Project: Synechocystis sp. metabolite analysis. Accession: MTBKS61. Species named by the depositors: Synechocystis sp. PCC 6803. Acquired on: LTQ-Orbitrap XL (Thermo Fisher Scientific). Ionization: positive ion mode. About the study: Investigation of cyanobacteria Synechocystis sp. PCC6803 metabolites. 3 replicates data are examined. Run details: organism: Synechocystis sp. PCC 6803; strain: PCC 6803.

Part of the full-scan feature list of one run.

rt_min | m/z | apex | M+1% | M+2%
12.70 | 1386.4017 | 1.3e5 | - | -
12.73 | 1610.4517 | 2.4e5 | 134 | -
12.73 | 1611.1176 | 2.3e5 | 72 | -
12.73 | 1910.5250 | 2.3e5 | 101 | -
12.73 | 1840.8451 | 2.3e5 | - | -
12.73 | 230.0548 | 2.2e5 | - | -
12.73 | 1305.0358 | 2.1e5 | 159 | -
12.73 | 1534.0975 | 2.1e5 | 164 | -
12.73 | 1615.4256 | 2.1e5 | 122 | -
12.73 | 1689.1249 | 1.9e5 | - | -
12.73 | 230.0842 | 1.7e5 | - | -
12.73 | 1234.6898 | 1.7e5 | - | -
12.73 | 1730.9624 | 1.6e5 | 127 | -
12.73 | 490.1732 | 1.5e5 | - | -
12.73 | 692.1838 | 1.4e5 | - | -
12.73 | 1608.4412 | 1.4e5 | - | -
12.73 | 230.0493 | 1.2e5 | - | -
12.73 | 607.0971 | 1.1e5 | - | -
12.73 | 1151.7783 | 1.1e5 | - | -
12.73 | 921.2427 | 1.1e5 | - | -
12.77 | 1228.6815 | 2.4e5 | 116 | -
12.77 | 1381.0549 | 2.3e5 | - | -
12.77 | 152.9319 | 2.3e5 | - | -
12.77 | 1843.5173 | 2.2e5 | - | -
12.77 | 261.1113 | 2.2e5 | - | -
12.77 | 1465.7389 | 2.1e5 | - | -
12.77 | 1840.5117 | 2.1e5 | - | -
12.77 | 1168.8009 | 2.0e5 | - | -
12.77 | 1618.7788 | 1.9e5 | - | -
12.77 | 1536.4142 | 1.9e5 | - | -
12.77 | 1739.4771 | 1.8e5 | - | -
12.77 | 1540.4388 | 1.7e5 | - | -
12.77 | 1512.8911 | 1.7e5 | - | -
12.77 | 1463.7526 | 1.7e5 | - | -
12.77 | 1397.8610 | 1.7e5 | 91 | -
12.77 | 1235.0233 | 1.6e5 | - | -
12.77 | 497.0861 | 1.6e5 | - | -
12.77 | 1540.1065 | 1.6e5 | - | -
12.77 | 999.0706 | 1.5e5 | 139 | -
12.77 | 1454.0673 | 1.4e5 | - | -
12.77 | 1054.7680 | 1.3e5 | - | -
12.77 | 1318.3717 | 1.3e5 | - | -
12.77 | 1075.7582 | 1.3e5 | - | -
12.77 | 1236.3414 | 1.3e5 | - | -
12.77 | 1464.4176 | 1.2e5 | 115 | -
12.77 | 1311.0443 | 1.2e5 | - | -
12.80 | 1851.5311 | 2.1e5 | 73 | 103
12.80 | 1957.5509 | 2.1e5 | - | -
12.80 | 1625.4444 | 2.0e5 | - | -
12.80 | 1464.0851 | 1.7e5 | - | -
12.80 | 1730.4621 | 1.5e5 | 129 | -
12.80 | 1547.7664 | 1.5e5 | - | -
12.80 | 1471.4126 | 1.0e5 | 184 | -
12.84 | 1383.5717 | 2.2e5 | 305 | -
12.84 | 1621.9701 | 2.1e5 | 275 | -
12.84 | 1626.4181 | 2.0e5 | 117 | 76
12.84 | 1316.7191 | 1.9e5 | - | -
12.84 | 1509.4099 | 1.9e5 | 130 | -
12.84 | 1498.1030 | 1.5e5 | 127 | -
12.87 | 1040.9792 | 2.4e5 | - | -
12.87 | 1155.5107 | 1.8e5 | - | -
12.87 | 942.2351 | 1.6e5 | - | -
12.87 | 605.1000 | 1.2e5 | - | -
12.91 | 230.0579 | 2.0e5 | - | -
12.91 | 268.0250 | 1.9e5 | - | -
12.91 | 1826.9860 | 1.6e5 | - | -
12.91 | 920.2997 | 1.6e5 | - | -
12.91 | 1827.4879 | 1.1e5 | - | -
12.91 | 1041.4790 | 9.6e4 | - | -
12.91 | 1068.4084 | 6.3e4 | - | -
12.94 | 293.0651 | 2.1e5 | - | -
12.94 | 325.0149 | 1.9e5 | - | -
12.94 | 421.1133 | 1.9e5 | - | -
12.94 | 1711.9532 | 1.4e5 | - | -
12.94 | 328.0460 | 1.3e5 | - | -
12.94 | 423.1292 | 1.1e5 | - | -
12.94 | 268.0160 | 9.7e4 | - | -
12.94 | 840.3508 | 8.7e4 | - | -
12.94 | 1225.6539 | 4.6e4 | - | -
12.98 | 503.0951 | 1.1e5 | - | -
12.98 | 1143.3097 | 1.0e5 | - | -
12.98 | 506.1649 | 9.1e4 | - | -
12.98 | 579.0901 | 8.6e4 | - | -
12.98 | 616.9661 | 8.5e4 | 84 | -
12.98 | 935.9367 | 8.0e4 | 68 | -
12.98 | 732.1571 | 7.6e4 | - | -
12.98 | 1226.3219 | 7.5e4 | - | -
12.98 | 252.0450 | 6.2e4 | - | -
12.98 | 856.7314 | 5.7e4 | 59 | -
12.98 | 599.3901 | 3.3e4 | - | -
12.98 | 831.3353 | 3.2e4 | - | -
12.98 | 629.9496 | 3.1e4 | 115 | -
13.03 | 245.1131 | 2.1e5 | - | -
13.03 | 553.2610 | 1.3e5 | - | -
13.03 | 1713.9587 | 1.3e5 | - | -
13.03 | 170.0964 | 1.1e5 | - | -
13.03 | 391.2841 | 9.2e4 | 28 | -
13.03 | 551.3513 | 8.7e4 | 62 | -
13.03 | 199.1804 | 7.2e4 | - | -
13.03 | 1104.7058 | 4.2e4 | - | -
13.03 | 163.1328 | 3.8e4 | - | -
13.03 | 1719.9509 | 3.6e4 | 166 | -
13.03 | 534.9358 | 3.5e4 | - | -
13.03 | 323.0637 | 3.3e4 | - | -
13.03 | 708.5409 | 3.2e4 | - | -
13.03 | 445.1385 | 3.2e4 | - | -
13.03 | 674.2866 | 3.1e4 | - | -
13.08 | 194.0672 | 2.2e5 | - | -
13.08 | 1713.4577 | 1.7e5 | 29 | -
13.08 | 415.1975 | 1.1e5 | - | -
13.08 | 219.1339 | 1.0e5 | - | -
13.08 | 178.0355 | 7.4e4 | - | -
13.08 | 1120.7295 | 6.3e4 | - | -
13.08 | 1146.9705 | 4.8e4 | 220 | -
13.08 | 843.4539 | 4.7e4 | 54 | -
13.08 | 384.3947 | 3.3e4 | - | -
13.08 | 213.0158 | 3.3e4 | - | -
13.08 | 342.0205 | 3.3e4 | - | -
13.13 | 351.1201 | 1.4e5 | - | -
13.13 | 249.2059 | 7.6e4 | - | -
13.13 | 248.0317 | 6.6e4 | - | -
13.13 | 237.1870 | 6.3e4 | - | -
13.13 | 1217.8047 | 5.4e4 | 111 | -
13.13 | 172.1525 | 5.1e4 | - | -
13.13 | 547.9352 | 4.5e4 | - | -
13.13 | 207.1590 | 4.1e4 | - | -
13.19 | 553.5953 | 9.5e4 | 52 | -
13.19 | 586.6348 | 9.0e4 | 77 | -
13.19 | 415.4483 | 8.6e4 | - | -
13.19 | 173.0920 | 7.9e4 | - | -
13.19 | 235.1744 | 6.9e4 | - | -
13.19 | 1361.2611 | 6.6e4 | - | -
13.19 | 235.1866 | 5.9e4 | - | -
13.19 | 615.4036 | 5.4e4 | - | -
13.19 | 411.4538 | 5.2e4 | - | -
13.19 | 1080.5520 | 5.0e4 | 34 | -
13.19 | 214.0570 | 4.5e4 | - | -
13.19 | 1123.6144 | 4.2e4 | - | -
13.19 | 252.2168 | 3.6e4 | - | -
13.24 | 1119.7265 | 1.4e5 | - | -
13.24 | 187.1263 | 1.3e5 | - | -
13.24 | 217.1295 | 1.2e5 | - | -
13.24 | 168.9896 | 1.2e5 | - | -
13.24 | 1146.7539 | 9.4e4 | 72 | 23
13.24 | 180.0516 | 9.2e4 | - | -
13.24 | 1016.4157 | 9.2e4 | 55 | -
13.24 | 570.3248 | 6.2e4 | 67 | -
13.24 | 1055.5932 | 6.1e4 | - | -
13.24 | 187.1077 | 4.8e4 | - | -
13.24 | 411.2031 | 4.6e4 | 52 | -
13.24 | 294.2637 | 3.8e4 | - | -
13.24 | 535.2711 | 3.7e4 | 65 | -
13.24 | 349.1103 | 3.7e4 | - | -
13.28 | 164.1281 | 7.4e4 | - | -
13.28 | 994.4340 | 4.9e4 | - | -
13.28 | 238.1525 | 4.2e4 | - | -
13.28 | 845.9333 | 4.0e4 | - | -
13.28 | 818.4121 | 3.3e4 | - | -
13.31 | 1109.6624 | 9.8e4 | - | -
13.31 | 1055.3423 | 6.9e4 | 70 | -
13.31 | 506.1513 | 6.6e4 | - | -
13.31 | 1361.7623 | 5.3e4 | 31 | -
13.31 | 222.0972 | 5.2e4 | - | -
13.31 | 1322.5478 | 4.9e4 | 62 | -
13.31 | 167.5441 | 4.5e4 | - | -
13.31 | 201.0618 | 4.1e4 | - | -
13.31 | 833.3994 | 4.0e4 | - | -
13.35 | 272.1339 | 1.9e5 | 12 | -
13.35 | 350.1443 | 1.3e5 | 16 | -
13.35 | 382.0290 | 1.0e5 | - | -
13.35 | 163.0600 | 9.9e4 | - | -
13.35 | 413.0639 | 6.9e4 | - | -
13.35 | 531.1894 | 6.0e4 | - | -
13.35 | 210.0621 | 6.0e4 | - | -
13.35 | 204.0866 | 5.3e4 | - | -
13.35 | 311.9945 | 5.3e4 | - | -
13.35 | 272.1912 | 4.8e4 | - | -
13.35 | 182.0672 | 4.4e4 | - | -
13.35 | 175.5302 | 4.3e4 | - | -
13.35 | 198.0621 | 3.9e4 | - | -
13.35 | 644.2372 | 3.8e4 | - | -
13.35 | 352.1126 | 3.7e4 | - | -
13.35 | 175.0713 | 3.7e4 | - | -
13.35 | 625.2754 | 3.2e4 | - | -
13.39 | 172.1444 | 2.2e5 | - | -
13.39 | 353.0842 | 1.6e5 | - | -
13.39 | 251.0695 | 1.6e5 | - | -
13.39 | 397.0480 | 1.5e5 | - | -
13.39 | 179.0637 | 1.4e5 | - | -
13.39 | 217.1182 | 9.9e4 | - | -
13.39 | 421.0950 | 9.5e4 | - | -
13.39 | 175.1077 | 8.4e4 | - | -
13.39 | 1406.4533 | 6.3e4 | 194 | -
13.39 | 810.4409 | 5.8e4 | - | -
13.39 | 368.1273 | 5.6e4 | - | -
13.39 | 378.0424 | 4.9e4 | - | -
13.39 | 1123.7187 | 4.8e4 | - | -
13.39 | 469.0692 | 4.4e4 | - | -
13.39 | 173.0784 | 4.3e4 | - | -
13.39 | 194.1263 | 4.3e4 | - | -
13.39 | 1413.7811 | 3.8e4 | 270 | -
13.39 | 158.0964 | 3.8e4 | - | -
13.39 | 1123.6332 | 3.7e4 | 64 | -
13.39 | 215.1254 | 3.6e4 | - | -
13.39 | 159.5553 | 3.4e4 | - | -
13.39 | 415.6992 | 3.4e4 | - | -
13.39 | 1229.2978 | 3.4e4 | - | -
13.43 | 391.0845 | 7.3e4 | - | -
13.43 | 1110.6657 | 5.8e4 | - | -
13.43 | 545.1218 | 5.7e4 | - | -
13.43 | 288.1665 | 5.6e4 | - | -
13.43 | 523.1398 | 5.2e4 | - | -
13.43 | 309.1307 | 3.7e4 | - | -
13.43 | 1123.7398 | 3.4e4 | - | -
13.47 | 256.0814 | 1.7e5 | 11 | -
13.47 | 214.0335 | 4.0e4 | - | -
13.47 | 398.1048 | 3.8e4 | - | -
13.47 | 874.4442 | 3.5e4 | - | -
13.47 | 180.0686 | 3.4e4 | - | -
13.51 | 229.1410 | 1.4e5 | - | -
13.51 | 832.3967 | 9.7e4 | 104 | -
13.51 | 1127.6901 | 9.0e4 | 17 | -
13.51 | 359.0089 | 7.2e4 | - | -
13.51 | 822.9094 | 6.7e4 | - | -
13.51 | 410.9802 | 5.6e4 | - | -
13.51 | 933.4400 | 5.2e4 | 106 | -
13.51 | 388.9983 | 5.1e4 | - | -
13.51 | 944.4312 | 4.8e4 | 62 | -
13.51 | 426.9963 | 3.9e4 | - | -
13.51 | 537.0720 | 3.9e4 | - | -
13.51 | 461.0195 | 3.6e4 | - | -
13.55 | 205.0559 | 5.3e4 | - | -
13.55 | 216.0492 | 4.5e4 | - | -
13.55 | 895.4140 | 4.1e4 | 94 | -
13.55 | 1123.6202 | 4.1e4 | 66 | -
13.55 | 407.1424 | 3.7e4 | - | -
13.55 | 1360.7596 | 3.6e4 | - | -
13.55 | 870.3941 | 3.6e4 | - | -
13.59 | 164.9300 | 1.0e5 | - | -
13.59 | 167.0128 | 6.8e4 | - | -
13.59 | 235.1852 | 6.0e4 | - | -
13.59 | 312.9459 | 4.9e4 | - | -
13.59 | 548.2691 | 4.7e4 | 66 | -
13.59 | 240.9248 | 4.6e4 | - | -
13.59 | 1080.8863 | 4.0e4 | - | -
13.59 | 810.8835 | 3.8e4 | - | -
13.59 | 334.9280 | 3.3e4 | - | -
13.63 | 158.9640 | 2.1e5 | - | -
13.63 | 214.9692 | 1.9e5 | - | -
13.63 | 226.9515 | 1.8e5 | - | -
13.63 | 262.9068 | 6.6e4 | - | -
13.63 | 210.9354 | 6.4e4 | - | -
13.63 | 232.9174 | 6.1e4 | - | -
13.63 | 344.0885 | 6.1e4 | - | -
13.63 | 300.9047 | 4.5e4 | - | -
13.63 | 202.1550 | 4.3e4 | - | -
13.63 | 192.0866 | 4.2e4 | - | -
13.63 | 294.9387 | 4.2e4 | - | -
13.63 | 378.0444 | 3.9e4 | - | -
13.63 | 304.1502 | 3.4e4 | - | -
13.63 | 362.9262 | 3.2e4 | - | -
13.63 | 1080.2180 | 3.2e4 | 87 | -
13.67 | 861.3011 | 7.7e4 | 37 | -
13.67 | 479.0938 | 3.7e4 | - | -
13.71 | 457.1117 | 1.2e5 | - | -
13.71 | 245.1131 | 7.4e4 | - | -
13.71 | 333.1113 | 6.7e4 | - | -
13.71 | 466.0559 | 5.4e4 | - | -
13.71 | 1362.2635 | 3.2e4 | - | -
13.76 | 447.1583 | 8.3e4 | - | -
13.76 | 444.0575 | 3.7e4 | - | -
13.76 | 730.2426 | 3.5e4 | - | -
13.80 | 459.1581 | 1.7e5 | 17 | -
13.80 | 425.1763 | 1.2e5 | 19 | -
13.80 | 422.0755 | 9.6e4 | - | -
13.80 | 459.1737 | 9.1e4 | - | -
13.80 | 459.1977 | 9.0e4 | - | -
13.80 | 459.1683 | 7.0e4 | - | -
13.80 | 252.0708 | 5.7e4 | - | -
13.80 | 1330.7855 | 5.0e4 | 69 | -
13.80 | 810.9493 | 4.6e4 | - | -
13.80 | 278.0804 | 4.4e4 | - | -
13.84 | 1039.5036 | 1.7e5 | 92 | -
13.84 | 250.0797 | 1.5e5 | 9 | -
13.84 | 457.1862 | 1.3e5 | - | -
13.84 | 579.1430 | 1.1e5 | - | -
13.84 | 939.3433 | 1.1e5 | - | -
13.84 | 786.2504 | 8.9e4 | - | -
13.84 | 541.1455 | 8.2e4 | - | -
13.84 | 418.2117 | 7.8e4 | - | -
13.84 | 249.0691 | 6.3e4 | - | -
13.84 | 457.1685 | 5.7e4 | - | -
13.84 | 676.2470 | 5.5e4 | - | -
13.84 | 629.1824 | 5.4e4 | - | -
13.84 | 155.0382 | 5.3e4 | - | -
13.84 | 686.2003 | 5.1e4 | - | -
13.84 | 654.2651 | 5.1e4 | - | -
13.84 | 973.9477 | 5.1e4 | 94 | -
13.84 | 644.6991 | 5.0e4 | - | -
13.84 | 595.7103 | 5.0e4 | - | -
13.84 | 262.0854 | 3.7e4 | - | -
13.84 | 617.6921 | 3.5e4 | - | -
13.84 | 858.2724 | 3.2e4 | - | -
13.88 | 732.2366 | 2.1e5 | 37 | -
13.88 | 557.1610 | 2.1e5 | 21 | -
13.88 | 601.1249 | 1.9e5 | 19 | -
13.88 | 230.1062 | 1.7e5 | - | -
13.88 | 935.9501 | 1.6e5 | 127 | -
13.88 | 230.0848 | 1.6e5 | 10 | -
13.88 | 808.2319 | 1.1e5 | - | -
13.88 | 230.0830 | 9.6e4 | 17 | -
13.88 | 479.1681 | 9.6e4 | 29 | -
13.88 | 229.0881 | 9.4e4 | - | -
13.88 | 525.1299 | 9.2e4 | - | -
13.88 | 830.2139 | 8.9e4 | 31 | -
13.88 | 1050.4945 | 7.8e4 | 117 | -
13.88 | 198.1237 | 7.3e4 | - | -
13.88 | 230.0795 | 7.1e4 | - | -
13.88 | 1352.7663 | 7.1e4 | 82 | 36
13.88 | 497.1399 | 6.7e4 | - | -
13.88 | 230.1131 | 6.4e4 | - | -
13.88 | 906.2092 | 5.1e4 | - | -
13.88 | 230.1175 | 5.0e4 | - | -
13.88 | 677.1196 | 4.6e4 | - | -
13.88 | 552.1368 | 4.2e4 | - | -
13.88 | 623.1070 | 4.1e4 | - | -
13.88 | 1154.0479 | 3.4e4 | - | -
13.88 | 246.0905 | 3.1e4 | - | -
13.92 | 350.0544 | 2.0e5 | 11 | -
13.92 | 1190.7441 | 1.1e5 | 66 | 26
13.92 | 253.0751 | 7.3e4 | - | -
13.92 | 673.1626 | 6.3e4 | 22 | -
13.92 | 699.1020 | 5.3e4 | - | -
13.92 | 928.1900 | 4.1e4 | - | -
13.92 | 617.1412 | 4.0e4 | - | -
13.92 | 984.9390 | 3.4e4 | 106 | -
13.92 | 800.2245 | 3.3e4 | - | -
13.97 | 372.0364 | 2.3e5 | - | -
13.97 | 158.9639 | 1.2e5 | - | -
13.97 | 363.1071 | 9.4e4 | - | -
13.97 | 394.0183 | 8.3e4 | - | -
13.97 | 182.9851 | 5.8e4 | - | -
13.97 | 470.0133 | 5.7e4 | - | -
13.97 | 622.1888 | 5.6e4 | - | -
13.97 | 410.0343 | 5.4e4 | - | -
13.97 | 860.3513 | 5.4e4 | 42 | -
13.97 | 319.1168 | 5.2e4 | - | -
13.97 | 857.2698 | 5.0e4 | - | -
13.97 | 479.1503 | 4.9e4 | - | -
13.97 | 220.1055 | 4.6e4 | - | -
13.97 | 385.0890 | 4.6e4 | - | -
13.97 | 453.0766 | 4.3e4 | - | -
13.97 | 491.9952 | 4.2e4 | - | -
13.97 | 946.9421 | 4.2e4 | 117 | -
13.97 | 1191.6664 | 3.6e4 | 48 | -
14.01 | 230.0700 | 1.1e5 | - | -
14.01 | 257.1623 | 8.2e4 | - | -
14.01 | 460.1667 | 5.2e4 | - | -
14.01 | 1164.4970 | 4.2e4 | 54 | -
14.01 | 214.1186 | 4.0e4 | - | -
14.01 | 269.9935 | 3.8e4 | - | -
14.01 | 174.0761 | 3.4e4 | - | -
14.06 | 448.1858 | 1.1e5 | - | -
14.06 | 262.9068 | 9.2e4 | - | -
14.06 | 217.1046 | 8.8e4 | - | -
14.06 | 444.0740 | 7.2e4 | - | -
14.06 | 470.1678 | 6.7e4 | - | -
14.06 | 284.0183 | 4.9e4 | - | -
14.06 | 1024.4557 | 4.4e4 | - | -
14.06 | 236.1777 | 4.3e4 | - | -
14.06 | 183.9746 | 3.9e4 | - | -
14.06 | 151.0352 | 3.8e4 | - | -
14.06 | 378.0452 | 3.6e4 | - | -
14.11 | 361.0382 | 1.6e5 | - | -
14.11 | 161.0916 | 1.4e5 | - | -
14.11 | 258.1311 | 1.2e5 | - | -
14.11 | 226.9514 | 1.2e5 | - | -
14.11 | 519.2230 | 1.1e5 | - | -
14.11 | 859.4033 | 1.1e5 | 70 | -
14.11 | 164.9300 | 1.0e5 | - | -
14.11 | 256.0927 | 9.5e4 | - | -
14.11 | 175.1077 | 9.5e4 | - | -
14.11 | 261.1080 | 9.4e4 | - | -
14.11 | 383.0200 | 9.1e4 | - | -
14.11 | 219.1016 | 8.7e4 | - | -
14.11 | 173.0920 | 8.6e4 | - | -
14.11 | 219.0926 | 7.5e4 | - | -
14.11 | 881.3853 | 6.8e4 | 26 | -
14.11 | 240.9248 | 6.0e4 | - | -
14.11 | 919.4599 | 5.9e4 | 94 | -
14.11 | 301.1140 | 5.3e4 | - | -
14.11 | 219.1076 | 5.2e4 | - | -
14.11 | 232.9173 | 5.2e4 | - | -
14.11 | 300.9046 | 4.1e4 | - | -
14.11 | 874.9459 | 4.0e4 | - | -
14.11 | 810.9519 | 3.6e4 | - | -
14.11 | 657.2348 | 3.4e4 | - | -
14.11 | 541.2050 | 3.4e4 | - | -
14.11 | 846.4346 | 3.3e4 | 61 | -
14.11 | 353.0306 | 3.3e4 | - | -
